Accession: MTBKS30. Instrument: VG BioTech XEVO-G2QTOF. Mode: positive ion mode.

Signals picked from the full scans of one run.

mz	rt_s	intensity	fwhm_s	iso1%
323.835	51	3.1e2	1	-
125.059	51	7.5e2	1	-
158.079	51	7.3e2	1	-
374.901	51	3.8e2	2	-
106.048	51	5.4e2	1	-
171.017	51	3.7e2	1	-
88.039	51	3.4e2	1	-
261.920	52	6.0e2	1	-
116.035	52	5.3e2	1	-
258.114	52	4.8e2	0	-
397.856	52	6.0e2	1	-
101.071	52	3.1e2	1	-
133.061	52	6.5e2	2	-
309.060	52	3.0e2	1	-
116.033	52	6.4e2	2	-
106.051	52	5.3e2	1	-
134.077	52	3.2e2	1	-
322.149	52	7.3e2	1	-
212.837	52	4.9e2	1	-
399.144	52	7.1e2	1	-
98.987	52	5.0e2	0	-
335.076	52	3.8e2	1	-
81.031	52	3.1e2	1	-
124.075	52	4.5e2	1	-
382.089	52	3.9e2	1	-
472.872	52	3.5e2	1	-
87.043	52	3.3e2	1	-
116.070	53	6.6e2	2	-
220.026	53	4.7e2	1	-
214.058	53	4.3e2	1	-
174.887	53	7.0e2	1	-
357.028	53	4.4e2	1	-
81.034	53	3.7e2	2	-
225.014	53	3.0e2	1	-
249.046	53	4.8e2	1	-
221.023	53	7.3e2	1	-
69.032	53	5.4e2	1	-
382.076	53	4.5e2	1	-
161.092	53	3.6e2	1	-
214.055	53	3.2e2	1	-
134.080	53	8.1e2	2	-
104.072	53	7.8e2	1	-
98.060	53	4.1e2	1	-
357.023	53	3.8e2	1	-
325.113	53	6.5e2	2	-
173.020	53	3.8e2	1	-
243.024	53	3.8e2	2	-
118.085	54	8.4e2	2	-
128.044	54	4.0e2	1	-
279.050	54	3.0e2	1	-
285.012	54	4.9e2	2	-
176.091	54	6.0e2	3	-
221.028	54	6.9e2	3	-
163.058	54	6.2e2	0	-
174.893	54	4.8e2	1	-
173.019	54	3.8e2	1	-
118.090	54	6.2e2	1	-
294.004	54	4.6e2	3	-
243.028	54	4.0e2	1	-
455.127	54	3.8e2	1	-
414.041	55	3.6e2	1	-
174.888	55	4.2e2	1	-
302.031	55	3.6e2	1	-
293.062	55	4.1e2	3	-
175.061	55	3.3e2	1	-
455.114	56	4.4e2	1	-
517.016	56	3.8e2	0	-
173.021	56	3.4e2	2	-
166.084	56	3.1e2	1	-
302.022	56	3.0e2	2	-
476.155	56	4.7e2	0	-
166.088	56	5.0e2	1	-
384.086	56	3.9e2	1	-
102.057	56	3.7e2	1	-
81.033	56	3.2e2	1	-
134.079	56	3.1e2	2	-
271.077	56	4.3e2	1	-
101.023	56	4.2e2	2	-
194.072	56	3.4e2	2	-
494.020	56	3.0e2	1	-
187.108	56	8.5e2	1	-
558.082	56	4.6e2	3	-
476.170	56	4.2e2	1	-
251.140	56	3.8e2	1	-
505.180	56	3.6e2	1	-
95.049	56	5.2e2	3	-
433.019	56	4.7e2	1	-
70.065	56	3.3e2	3	-
542.141	56	3.2e2	2	-
326.115	57	5.9e2	2	-
491.174	57	4.6e2	1	-
685.242	57	4.5e2	1	-
664.117	57	4.3e2	0	-
161.095	57	4.2e2	2	-
286.093	57	3.9e2	2	-
523.184	57	3.2e2	1	-
738.155	57	8.3e2	1	-
739.154	57	7.3e2	1	26
495.012	57	6.0e2	1	33
307.081	57	5.4e2	1	-
243.026	57	4.8e2	1	-
384.079	57	4.8e2	1	-
646.259	57	4.7e2	1	-
306.004	57	4.7e2	3	-
219.029	57	3.6e2	1	-
150.079	57	3.3e2	1	-
99.043	57	8.0e2	3	-
251.138	57	5.4e2	2	26
259.082	57	3.9e2	1	-
265.015	57	3.3e2	3	-
712.199	57	8.6e2	2	65
143.034	57	8.1e2	4	-
541.637	57	7.7e2	1	-
256.079	57	7.3e2	1	-
476.161	57	6.2e2	2	-
414.042	57	6.1e2	1	-
205.119	57	5.8e2	2	-
172.097	57	4.9e2	1	-
646.253	57	3.5e2	3	-
838.140	57	3.2e2	3	-
883.259	57	3.2e2	1	91
384.072	57	3.0e2	2	-
783.219	57	6.0e2	1	-
102.091	57	6.0e2	2	-
293.999	57	4.7e2	2	-
685.228	57	3.0e2	1	-
576.088	57	8.7e2	1	-
133.141	57	4.3e2	2	-
256.074	57	3.6e2	1	-
837.107	57	6.4e2	0	-
836.114	57	4.0e2	1	-
171.026	57	4.0e2	1	-
146.051	57	3.8e2	3	-
157.009	57	8.6e2	1	-
228.053	57	8.5e2	1	-
129.018	57	7.5e2	3	-
397.037	57	5.4e2	2	-
176.096	57	3.8e2	1	-
333.078	57	3.5e2	1	-
541.646	57	7.2e2	0	-
396.047	57	6.2e2	1	-
204.086	57	5.7e2	3	-
112.075	57	4.7e2	2	-
739.136	57	4.6e2	1	-
836.135	57	3.8e2	2	-
276.999	57	3.8e2	1	-
289.058	57	3.0e2	2	-
271.082	58	5.2e2	2	-
544.135	58	4.0e2	1	-
276.116	58	3.9e2	1	-
219.098	58	3.9e2	1	-
783.210	58	3.8e2	1	-
883.266	58	3.2e2	1	-
576.100	58	8.4e2	1	34
723.201	58	5.3e2	2	-
186.998	58	4.6e2	1	-
650.203	58	4.0e2	1	-
344.133	58	3.6e2	2	-
307.086	58	8.5e2	0	-
541.638	58	7.0e2	1	-
289.087	58	5.5e2	1	-
495.003	58	4.2e2	1	-
187.001	58	4.1e2	1	-
136.060	58	3.9e2	2	-
150.074	58	3.8e2	3	-
264.017	58	3.2e2	3	-
176.089	58	3.1e2	3	-
113.023	58	3.1e2	3	-
523.188	58	3.8e2	1	-
685.240	58	3.3e2	1	-
664.114	58	7.1e2	1	-
172.095	58	6.8e2	2	-
541.126	58	6.5e2	1	-
723.198	58	5.9e2	1	-
152.055	58	4.7e2	2	-
525.168	58	3.7e2	1	54
230.988	58	3.5e2	2	-
531.060	58	3.4e2	1	-
837.160	58	3.3e2	2	-
613.164	58	3.0e2	1	-
405.000	58	4.6e2	1	-
233.981	58	3.4e2	1	-
305.999	58	4.6e2	1	-
558.096	58	3.3e2	1	-
190.104	58	3.0e2	1	-
307.079	58	6.2e2	1	-
324.010	58	4.5e2	1	-
174.042	58	3.7e2	1	-
348.066	59	6.2e2	1	-
225.017	59	6.1e2	1	-
130.086	59	4.2e2	2	-
397.043	59	3.2e2	1	-
324.015	59	4.8e2	4	-
543.126	59	4.4e2	1	-
144.101	59	4.3e2	3	-
171.030	59	3.4e2	3	-
219.027	59	4.1e2	2	-
664.098	59	3.9e2	1	-
99.045	59	3.8e2	1	-
139.036	59	3.2e2	1	-
346.048	59	6.7e2	3	-
157.051	59	5.2e2	1	-
368.001	59	3.5e2	1	-
348.071	59	6.2e2	1	-
279.053	59	3.3e2	1	-
162.022	59	8.6e2	4	-
310.096	59	8.3e2	1	-
495.027	59	4.9e2	2	-
664.120	59	4.4e2	1	-
356.154	59	3.5e2	2	-
307.082	59	6.1e2	2	-
143.032	60	5.8e2	4	-
147.075	60	4.1e2	2	-
115.040	60	5.7e2	1	-
129.056	60	4.3e2	1	-
321.961	60	4.2e2	2	-
396.043	60	5.6e2	1	-
322.969	60	3.6e2	2	-
162.017	60	3.6e2	1	-
306.001	60	3.7e2	1	-
119.090	60	3.3e2	2	-
219.026	60	3.1e2	1	-
277.938	60	3.0e2	1	-
147.065	60	3.4e2	1	-
321.966	60	3.7e2	1	-
383.088	60	8.4e2	1	-
134.047	61	3.3e2	1	-
95.009	61	3.1e2	1	-
115.040	61	4.5e2	1	-
160.092	61	3.9e2	1	-
396.028	61	6.5e2	2	-
230.989	61	3.6e2	3	-
205.950	61	5.1e2	1	-
175.110	61	3.9e2	2	-
98.986	61	6.5e2	1	-
141.020	61	5.4e2	1	-
275.985	61	6.4e2	1	-
495.021	61	3.8e2	1	-
396.035	61	7.0e2	4	-
321.961	61	5.1e2	1	-
177.036	62	5.4e2	1	-
145.044	62	4.2e2	1	-
130.125	62	4.1e2	1	-
189.039	62	8.4e2	5	-
383.074	62	5.8e2	1	-
130.118	62	4.8e2	1	-
321.954	62	3.5e2	1	-
171.029	62	3.1e2	1	-
160.059	62	3.0e2	2	-
177.040	62	4.6e2	1	-
129.020	62	3.7e2	1	-
405.017	63	4.7e2	1	-
141.958	63	4.1e2	3	-
115.038	63	5.3e2	4	-
285.906	63	3.3e2	2	-
160.058	63	6.1e2	3	-
160.062	65	5.2e2	2	-
310.082	65	3.3e2	2	-
309.094	65	7.8e2	3	-
113.962	65	3.3e2	2	-
286.918	65	6.0e2	3	-
141.961	65	5.2e2	2	-
89.024	65	4.7e2	6	-
131.032	65	3.4e2	2	-
321.963	65	7.2e2	3	-
179.044	65	6.5e2	0	-
322.966	65	8.0e2	2	-
128.950	65	4.3e2	4	-
172.090	65	3.1e2	1	-
277.935	65	7.5e2	4	-
381.070	65	5.8e2	1	-
381.086	65	7.9e2	1	-
141.959	65	7.5e2	3	-
405.007	65	7.0e2	1	-
157.011	66	8.2e2	5	-
160.062	66	6.1e2	1	-
171.030	66	3.1e2	2	-
286.922	66	6.4e2	0	-
322.959	66	5.5e2	1	-
148.057	66	5.2e2	2	-
229.975	66	5.0e2	1	-
275.990	66	3.9e2	1	-
175.026	66	3.6e2	0	-
202.949	66	3.2e2	1	-
159.945	66	4.0e2	1	-
286.909	66	4.6e2	1	-
310.090	66	4.0e2	1	-
278.972	66	3.1e2	1	-
309.090	66	5.8e2	2	-
141.017	66	3.6e2	1	-
233.943	66	3.3e2	1	-
143.033	67	5.0e2	3	-
130.968	67	3.4e2	2	-
405.000	67	4.0e2	1	-
277.031	67	3.9e2	1	-
113.966	67	3.4e2	1	-
309.098	67	4.6e2	1	-
129.013	67	3.4e2	1	-
115.039	67	4.4e2	5	-
115.036	67	4.5e2	3	-
286.915	67	4.4e2	1	-
335.976	67	5.1e2	2	-
321.970	68	4.5e2	1	-
229.972	68	4.2e2	1	-
322.972	68	6.9e2	2	-
150.059	68	5.6e2	5	-
285.910	68	4.0e2	1	-
172.093	68	3.5e2	1	-
158.965	68	4.6e2	2	-
231.961	68	4.5e2	0	-
309.093	68	4.7e2	1	-
202.952	68	3.0e2	2	-
177.957	68	3.0e2	6	-
277.932	68	5.5e2	1	-
158.960	68	6.9e2	1	-
179.049	68	6.2e2	3	-
98.982	69	4.6e2	1	-
335.978	69	6.7e2	1	-
286.916	69	3.7e2	1	-
158.963	69	6.2e2	1	-
309.087	69	4.8e2	1	-
335.970	69	3.7e2	1	-
189.039	69	6.0e2	3	-
405.010	69	5.1e2	4	-
229.979	69	3.6e2	1	-
230.993	69	6.5e2	1	-
139.005	69	5.7e2	1	-
128.946	69	4.2e2	1	-
113.963	70	4.7e2	3	-
95.012	70	3.5e2	3	-
141.014	70	3.2e2	1	-
277.935	70	4.4e2	2	-
202.949	70	4.3e2	1	-
133.031	70	3.5e2	3	-
175.016	70	3.0e2	1	-
277.928	70	3.1e2	1	-
177.038	70	7.1e2	3	-
263.955	70	3.4e2	1	-
175.024	70	6.3e2	3	12
263.017	70	5.6e2	1	-
130.966	70	5.5e2	3	-
130.050	70	5.0e2	3	-
309.095	70	4.1e2	2	-
141.018	71	6.1e2	3	-
201.957	71	4.7e2	1	-
230.987	71	4.6e2	1	-
131.033	71	3.6e2	4	-
291.950	71	3.2e2	1	-
98.984	71	5.5e2	2	-
202.952	71	6.7e2	2	-
263.014	71	4.6e2	4	-
113.963	72	5.3e2	2	-
175.023	72	5.5e2	1	-
291.951	72	3.2e2	1	-
177.041	72	3.2e2	1	-
335.977	72	5.1e2	2	-
174.073	72	4.2e2	1	-
230.988	72	5.1e2	1	-
72.081	72	4.9e2	2	-
201.956	73	6.0e2	1	-
115.039	73	3.3e2	2	-
128.950	73	5.3e2	7	-
309.090	73	3.7e2	2	-
124.038	73	5.3e2	1	13
256.083	73	3.2e2	1	-
437.975	73	3.2e2	2	-
201.953	73	4.9e2	2	-
174.076	73	4.2e2	2	-
230.988	73	5.3e2	2	-
160.094	73	3.1e2	1	-
393.990	74	3.1e2	1	-
174.073	74	3.1e2	1	-
147.028	74	5.8e2	4	-
335.942	74	4.8e2	2	24
230.994	74	3.3e2	1	-
179.043	74	3.3e2	1	-
263.957	74	7.3e2	4	-
335.934	74	3.3e2	1	28
393.976	74	6.5e2	1	23
263.016	74	4.8e2	1	-
335.970	74	4.0e2	1	-
309.096	75	4.1e2	1	-
230.991	75	5.6e2	0	-
263.011	75	3.6e2	1	-
115.042	75	3.3e2	2	-
381.079	75	3.2e2	1	-
201.956	75	6.9e2	1	-
287.985	75	3.0e2	0	-
132.141	76	6.4e2	1	-
335.938	76	5.7e2	3	-
175.022	76	5.3e2	4	-
291.947	76	3.8e2	1	-
202.956	76	4.3e2	1	-
343.913	76	3.0e2	2	-
437.971	76	4.9e2	3	-
127.038	76	3.8e2	1	-
130.085	76	4.0e2	1	-
335.976	76	3.6e2	1	-
230.987	76	3.5e2	1	-
230.993	76	4.0e2	1	-
